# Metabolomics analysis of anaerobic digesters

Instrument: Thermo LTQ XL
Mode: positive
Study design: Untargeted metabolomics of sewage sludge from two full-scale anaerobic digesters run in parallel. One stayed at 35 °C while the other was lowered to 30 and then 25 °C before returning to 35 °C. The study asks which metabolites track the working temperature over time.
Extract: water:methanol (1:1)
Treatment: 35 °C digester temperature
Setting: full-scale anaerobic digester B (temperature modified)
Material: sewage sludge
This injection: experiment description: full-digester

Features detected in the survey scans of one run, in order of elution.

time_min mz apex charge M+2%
14.79 298.493 8.4e3 - -
14.80 316.985 3.6e5 - -
14.80 180.978 1.7e5 - -
14.80 217.049 6.1e4 - -
14.80 377.007 3.7e4 - -
14.80 358.012 2.0e4 - -
14.80 158.987 1.8e4 - -
14.80 177.006 1.6e4 - -
14.80 324.061 1.4e4 - -
14.80 200.009 1.0e4 - -
14.80 138.938 8.3e3 - -
14.82 369.507 1.2e4 - -
14.82 200.063 1.1e4 - -
14.82 199.982 1.1e4 - -
14.82 760.479 8.8e3 - -
14.83 164.106 9.2e4 - -
14.83 290.512 1.6e4 - -
14.83 247.454 8.5e3 - -
14.85 356.472 2.6e4 - -
14.85 158.994 1.5e4 - -
14.85 365.969 9.9e3 - -
14.86 222.026 1.1e4 - -
14.86 98.000 8.4e3 - -
14.87 140.004 1.2e4 - -
14.87 147.112 1.1e4 - -
14.87 130.058 9.2e3 - -
14.89 146.093 4.6e4 - -
14.89 139.991 1.3e4 - -
14.89 158.001 1.1e4 - -
14.89 305.157 1.1e4 - -
14.90 149.117 1.1e4 - -
14.90 239.106 1.1e4 - -
14.90 602.981 9.2e3 - -
14.92 164.121 2.1e4 - -
14.92 135.101 1.1e4 - -
14.93 81.988 2.8e4 - -
14.93 286.123 1.3e4 - -
14.95 164.104 4.3e4 - -
14.95 326.065 2.0e4 - -
14.95 201.072 1.3e4 - -
